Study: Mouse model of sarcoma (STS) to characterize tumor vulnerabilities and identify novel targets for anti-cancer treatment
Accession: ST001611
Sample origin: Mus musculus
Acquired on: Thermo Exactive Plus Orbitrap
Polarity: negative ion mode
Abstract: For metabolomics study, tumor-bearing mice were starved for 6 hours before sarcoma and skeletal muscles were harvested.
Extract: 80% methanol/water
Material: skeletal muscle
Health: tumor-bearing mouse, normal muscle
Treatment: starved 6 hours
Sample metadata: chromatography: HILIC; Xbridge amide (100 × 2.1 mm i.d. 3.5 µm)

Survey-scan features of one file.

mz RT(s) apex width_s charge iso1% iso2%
299.007 428 3.0e4 21 - - -
209.067 428 2.8e4 7 - - -
258.146 428 2.5e4 14 - - -
919.462 428 2.5e4 5 2 96 -
234.976 428 2.3e4 22 - - -
145.098 428 2.2e4 24 - - -
283.029 428 2.0e4 13 - - -
264.023 428 1.8e4 8 - - -
246.021 428 1.5e4 7 - - -
366.105 428 1.4e4 8 - - -
160.977 428 1.4e4 18 - - -
414.126 428 1.3e4 12 - - -
198.044 428 1.1e4 9 - - -
213.125 428 1.1e4 9 - - -
170.046 428 1.0e4 12 - - -
359.015 428 1.0e4 8 - - -
238.990 428 1.0e4 20 - - -
227.005 428 9.9e3 35 - - -
166.018 428 8.6e3 5 - - -
155.046 428 8.3e3 13 - - -
242.078 428 8.1e3 11 - - -
320.093 429 3.2e5 6 1 12 -
174.993 429 2.9e5 17 1 5 -
290.088 429 2.4e5 9 1 13 -
335.050 429 8.6e4 6 - - -
202.987 429 6.5e4 20 - - -
116.035 429 6.0e4 5 - - -
221.093 429 4.3e4 12 - - -
241.012 429 3.8e4 9 - - -
187.010 429 3.1e4 18 - - -
168.018 429 2.7e4 13 - - -
236.078 429 2.6e4 4 - - -
132.982 429 2.4e4 17 - - -
378.105 429 2.3e4 8 - - -
193.035 429 2.3e4 12 - - -
267.099 429 2.1e4 10 - - -
252.066 429 2.1e4 8 - - -
238.050 429 1.5e4 12 - - -
252.970 429 1.4e4 16 - - -
308.099 429 1.1e4 7 - - -
139.051 429 1.0e4 8 - - -
128.035 430 3.0e5 6 - - -
211.001 430 1.8e5 6 - - -
165.005 430 1.1e5 5 - - -
367.106 430 5.8e4 5 - - -
307.067 430 4.6e4 14 - - -
160.062 430 3.6e4 5 - - -
286.061 430 2.2e4 9 - - -
134.017 430 2.2e4 4 - - -
347.040 430 2.0e4 24 - - -
247.014 430 1.9e4 5 - - -
256.050 430 1.9e4 12 - - -
462.192 430 1.8e4 8 - - -
243.135 430 1.7e4 5 - - -
253.093 430 1.0e4 5 - - -
266.019 431 2.8e5 6 - - -
361.093 431 2.4e5 6 - - -
290.020 431 1.1e5 5 - - -
196.029 431 5.4e4 6 - - -
305.045 433 2.7e5 5 - - -
331.013 433 2.0e5 5 - - -
416.059 434 3.1e5 6 - - -
415.103 434 2.5e5 15 - - -
771.066 434 2.3e5 10 - - -
347.113 434 1.9e5 7 - - -
666.089 434 1.5e5 5 - - -
128.002 435 1.9e5 9 - - -
104.070 435 8.5e4 6 - - -
253.022 436 1.8e5 8 - - -
493.018 436 7.7e4 8 - - -
999.616 437 3.6e5 6 - - -
108.977 438 1.5e5 7 - - -
536.998 439 1.7e5 6 - - -
662.017 439 8.9e4 5 - - -
396.019 439 7.4e4 14 - - -
286.978 441 3.2e5 7 - - -
396.006 441 2.9e5 13 - - -
331.013 441 2.2e5 6 - - -
646.050 441 1.6e5 8 - - -
398.003 441 1.3e5 5 - - -
307.067 441 1.1e5 5 - - -
206.010 442 3.3e5 9 - - -
266.019 442 3.1e5 7 - - -
146.082 442 1.8e5 7 - - -
211.039 442 5.3e4 5 - - -
221.984 442 4.6e4 5 - - -
268.016 442 4.1e4 6 - - -
148.044 443 5.6e4 6 - - -
263.068 443 5.5e4 5 - - -
239.986 443 4.1e4 5 - - -
416.107 443 3.1e4 6 - - -
378.105 443 3.0e4 7 - - -
386.213 443 2.7e4 18 - - -
267.981 443 2.6e4 4 - - -
290.088 444 3.5e5 7 1 14 -
158.119 444 1.4e5 6 - - -
261.053 444 1.1e5 5 - - -
259.130 444 1.0e5 16 - - -
363.108 444 1.0e5 6 - - -
507.186 444 7.7e4 5 - - -
256.068 444 7.4e4 5 - - -
274.061 444 7.4e4 5 - - -
251.104 444 6.9e4 5 - - -
198.075 444 6.1e4 7 - - -
327.123 444 5.7e4 5 - - -
256.236 444 5.7e4 18 - - -
117.055 444 5.6e4 5 - - -
337.039 444 5.3e4 5 - - -
792.580 444 4.9e4 13 1 33 -
218.140 444 4.9e4 6 - - -
267.102 444 4.4e4 4 - - -
238.093 444 4.2e4 5 - - -
221.060 444 3.4e4 7 - - -
215.010 444 3.3e4 13 - - -
521.100 444 2.4e4 10 - - -
416.022 444 2.2e4 13 - - -
284.162 444 8.4e3 6 - - -
296.135 445 2.8e5 7 1 17 -
272.045 445 2.0e5 6 - - -
334.082 445 2.0e5 8 - - -
442.193 445 1.8e5 6 1 20 -
196.059 445 1.7e5 6 - - -
262.130 445 9.0e4 5 - - -
202.108 445 8.7e4 6 - - -
360.131 445 8.0e4 7 1 24 -
818.596 445 7.3e4 18 1 62 10
309.040 445 4.4e4 7 - - -
187.010 445 4.1e4 13 - - -
236.992 445 3.6e4 14 - - -
198.044 445 3.4e4 7 - - -
126.056 445 3.1e4 8 - - -
127.001 445 2.9e4 14 - - -
237.091 445 2.8e4 7 - - -
281.249 445 2.5e4 16 - - -
189.077 445 2.3e4 6 - - -
474.120 445 2.3e4 6 - - -
105.019 445 2.0e4 7 - - -
101.061 445 1.8e4 13 - - -
158.082 445 1.8e4 7 - - -
134.028 445 1.5e4 7 - - -
306.087 446 2.6e5 7 1 9 -
295.067 446 1.9e5 6 - - -
173.093 446 1.3e5 7 - - -
369.121 446 1.2e5 7 1 9 -
242.052 446 1.0e5 7 - - -
269.088 446 1.0e5 8 - - -
302.055 446 9.8e4 11 - - -
155.010 446 7.2e4 10 - - -
267.110 446 7.1e4 7 - - -
219.045 446 6.6e4 6 - - -
243.135 446 5.8e4 11 - - -
244.130 446 5.5e4 14 - - -
308.135 446 5.1e4 5 - - -
177.041 446 4.6e4 12 - - -
129.092 446 3.8e4 14 - - -
218.067 446 3.6e4 6 - - -
353.157 446 3.2e4 6 - - -
352.155 446 3.0e4 5 - - -
234.976 446 2.8e4 12 - - -
240.000 446 2.6e4 22 - - -
273.146 446 2.5e4 5 - - -
196.002 446 2.2e4 10 - - -
187.061 446 2.0e4 8 - - -
316.035 446 1.9e4 8 - - -
397.116 446 1.9e4 5 - - -
357.110 446 1.9e4 5 - - -
212.068 446 1.8e4 6 - - -
289.141 446 1.8e4 7 - - -
283.029 446 1.7e4 8 - - -
816.579 446 1.6e4 12 - - -
176.028 446 1.6e4 6 - - -
252.066 448 3.0e5 6 - - -
156.991 448 1.8e5 14 - - -
240.099 448 1.3e5 6 1 12 -
187.109 448 1.2e5 11 1 12 -
163.061 448 1.1e5 6 - - -
321.068 448 8.6e4 6 - - -
364.092 448 7.5e4 8 - - -
225.062 448 6.6e4 11 - - -
168.067 448 5.9e4 7 - - -
155.046 448 5.7e4 10 - - -
425.111 448 5.3e4 8 - - -
126.905 448 5.2e4 10 - - -
226.083 448 4.5e4 8 - - -
281.126 448 4.2e4 6 - - -
144.045 448 4.2e4 20 - - -
173.003 448 3.7e4 7 - - -
368.125 448 3.6e4 7 - - -
112.017 448 3.6e4 10 - - -
253.057 448 3.5e4 8 - - -
232.975 448 3.5e4 13 - - -
209.067 448 3.3e4 8 - - -
227.067 448 3.1e4 10 - - -
171.066 448 3.1e4 10 - - -
320.056 448 2.7e4 6 - - -
293.114 448 2.5e4 9 - - -
340.068 448 2.2e4 6 - - -
283.104 448 2.0e4 6 - - -
159.066 448 2.0e4 6 - - -
264.072 448 1.7e4 7 - - -
231.036 448 1.5e4 5 - - -
272.151 448 1.3e4 8 - - -
279.233 448 1.2e4 8 - - -
142.051 448 1.2e4 8 - - -
359.120 449 2.5e5 7 1 8 -
149.045 449 1.8e5 8 - - -
203.104 449 1.7e5 8 - - -
356.060 449 1.4e5 6 - - -
366.110 449 1.2e5 7 - - -
220.996 449 1.0e5 14 - - -
125.024 449 1.0e5 8 1 12 -
219.099 449 9.4e4 7 - - -
205.065 449 7.5e4 6 - - -
166.018 449 6.7e4 10 1 16 -
236.078 449 6.1e4 8 - - -
261.047 449 5.9e4 10 - - -
116.928 449 5.4e4 8 - - -
277.033 449 4.4e4 10 - - -
299.006 449 3.6e4 12 - - -
226.120 449 3.5e4 10 - - -
204.051 449 3.3e4 7 - - -
189.088 449 3.2e4 7 - - -
180.034 449 2.8e4 7 - - -
205.083 449 2.7e4 5 - - -
344.147 449 2.7e4 5 - - -
298.024 449 2.4e4 6 - - -
173.046 449 2.4e4 6 - - -
111.009 449 2.3e4 13 - - -
302.046 449 2.2e4 7 - - -
227.104 449 2.2e4 6 - - -
247.014 449 2.1e4 8 - - -
172.142 449 2.1e4 13 - - -
278.982 449 1.8e4 7 - - -
299.099 449 1.7e4 11 - - -
163.025 449 1.6e4 10 - - -
188.056 450 2.8e5 6 - - -
291.049 450 2.4e5 7 1 7 18
202.987 450 1.2e5 12 - - -
229.003 450 1.0e5 8 - - -
403.556 450 8.9e4 6 2 37 -
153.017 450 5.8e4 7 - - -
115.040 450 4.9e4 11 - - -
306.156 450 3.9e4 6 - - -
216.994 450 3.3e4 10 - - -
277.025 450 2.7e4 7 - - -
759.704 450 2.6e4 5 - - -
267.146 450 2.5e4 8 - - -
337.046 450 2.4e4 6 - - -
132.982 450 2.4e4 7 - - -
203.056 450 2.3e4 7 - - -
144.067 450 2.3e4 11 - - -
605.175 450 2.3e4 5 - - -
377.100 450 2.3e4 7 - - -
136.033 450 2.0e4 8 - - -
317.126 450 2.0e4 5 - - -
125.001 450 1.8e4 7 - - -
215.104 450 1.7e4 8 - - -
234.158 450 1.7e4 11 - - -
202.072 450 1.6e4 7 - - -
158.989 450 1.6e4 11 - - -
150.002 450 1.4e4 11 - - -
321.081 450 1.4e4 8 - - -
227.005 450 1.2e4 8 - - -
292.061 450 1.2e4 6 - - -
119.035 451 3.3e5 7 1 7 -
110.985 451 2.3e5 12 - - -
114.020 451 1.5e5 5 - - -
103.040 451 1.1e5 8 - - -
156.030 451 9.4e4 5 - - -
337.078 451 5.7e4 7 - - -
112.041 451 5.3e4 6 - - -
300.076 451 5.2e4 4 - - -
299.162 451 5.2e4 7 - - -
279.099 451 3.3e4 6 - - -
175.037 451 3.3e4 8 - - -
246.017 451 2.6e4 11 - - -
277.087 451 2.5e4 6 - - -
281.070 451 1.5e4 6 - - -
189.979 451 1.3e4 7 - - -
231.062 452 2.6e5 6 - - -
391.572 452 2.2e5 5 - - -
382.551 452 1.9e5 6 2 25 -
331.556 452 1.7e5 5 2 25 -
784.155 452 1.4e5 5 1 29 -
120.012 452 8.7e4 7 - - -
261.073 452 8.5e4 5 - - -
286.051 452 8.3e4 4 - - -
413.081 452 6.5e4 6 - - -
260.071 452 5.1e4 7 - - -
368.077 452 2.8e4 6 - - -
321.050 452 2.7e4 5 - - -
170.046 452 2.7e4 6 - - -
196.986 452 2.2e4 7 - - -
265.075 452 1.5e4 14 - - -
229.119 452 1.4e4 10 - - -
160.977 452 1.4e4 8 - - -
228.081 454 3.3e5 6 1 10 -
324.051 454 1.8e5 6 - - -
379.069 454 1.4e5 5 - - -
230.982 454 1.3e5 5 - - -
159.015 454 1.1e5 14 1 10 15
215.005 454 7.7e4 5 - - -
258.073 454 6.6e4 6 - - -
353.097 454 6.1e4 5 - - -
169.008 454 5.5e4 6 - - -
455.097 454 5.1e4 6 - - -
243.062 454 4.7e4 5 - - -
335.067 454 4.7e4 5 - - -
360.035 454 4.4e4 5 - - -
284.268 454 3.5e4 16 - - -
116.934 454 3.4e4 14 - - -
188.972 454 3.1e4 5 - - -
528.053 454 1.5e4 5 - - -
145.098 454 1.5e4 6 - - -
192.991 455 1.0e5 13 - - -
386.034 455 8.5e4 5 - - -
353.030 455 7.0e4 5 - - -
166.984 455 6.2e4 24 - - -
309.110 455 5.5e4 5 - - -
185.112 455 3.7e4 19 - - -
377.060 455 3.6e4 10 - - -
202.083 455 3.5e4 5 - - -
151.038 455 3.4e4 5 - - -
241.217 455 1.9e4 11 - - -
157.087 455 1.8e4 14 - - -
158.046 455 1.6e4 6 - - -
154.062 455 1.4e4 11 - - -
563.125 456 2.8e5 6 - - -
226.996 456 2.3e5 13 - - -
368.038 456 2.3e5 5 - - -
213.017 456 2.3e5 7 - - -
480.076 456 2.1e5 9 - - -
152.002 456 2.0e5 6 - - -
650.148 456 1.9e5 5 - - -
119.017 456 1.3e5 22 - - -
504.045 456 1.1e5 5 - - -
253.093 456 9.8e4 6 - - -
278.529 456 9.7e4 5 - - -
428.046 456 9.6e4 5 - - -
458.048 456 7.5e4 5 - - -
227.202 456 6.3e4 19 - - -
320.092 456 5.6e4 5 - - -
133.022 456 5.0e4 6 - - -
178.054 456 3.6e4 5 - - -
132.997 456 2.2e4 6 - - -
303.012 457 3.6e5 7 - - -
296.021 457 2.5e5 6 - - -
249.055 457 2.4e5 5 - - -
253.009 457 2.0e5 5 - - -
281.058 457 1.6e5 6 - - -
336.051 457 1.5e5 6 - - -
271.057 457 1.2e5 5 - - -
328.996 457 1.2e5 5 - - -
245.114 457 1.1e5 11 - - -
150.042 457 6.8e4 17 - - -
175.072 457 6.2e4 5 - - -
250.994 457 4.9e4 5 - - -
150.980 457 3.9e4 9 - - -
159.030 457 3.3e4 5 - - -
493.109 458 2.3e5 5 - - -
289.069 458 2.3e5 7 - - -
671.158 458 2.1e5 5 - - -
193.035 458 1.9e5 5 - - -
111.020 458 1.6e5 6 - - -
494.047 458 1.3e5 5 - - -
337.057 458 1.3e5 6 - - -
152.996 458 1.2e5 8 - - -
205.083 458 1.2e5 5 - - -
272.000 458 8.7e4 7 - - -
459.066 458 5.8e4 6 - - -
173.093 458 5.0e4 5 - - -
315.082 460 3.7e5 5 - - -
244.014 460 3.1e5 5 - - -
254.078 460 2.7e5 6 - - -
288.120 460 1.9e5 5 - - -
352.045 460 1.7e5 7 - - -
327.130 460 1.5e5 6 - - -
316.045 460 1.5e5 7 - - -
429.076 460 1.4e5 6 - - -
116.035 460 1.2e5 7 - - -
210.089 460 1.1e5 5 - - -
184.002 460 8.8e4 3 - - -
236.078 460 7.8e4 6 - - -
502.038 460 7.7e4 3 - - -
399.010 461 3.4e5 5 - - -
108.012 461 3.3e5 6 - - -
672.142 461 2.5e5 5 - - -
282.558 461 2.5e5 5 - - -
310.995 461 2.2e5 5 - - -
446.064 461 2.1e5 5 - - -
401.025 461 1.9e5 5 - - -
474.059 461 1.4e5 5 - - -
248.957 461 1.2e5 7 - - -
280.023 461 8.7e4 5 - - -
143.046 461 3.6e4 8 - - -
577.061 462 3.6e5 5 - - -
487.027 462 3.0e5 3 - - -
308.978 462 2.9e5 5 - - -
268.974 462 2.6e5 3 - - -
384.995 462 2.0e5 3 - - -
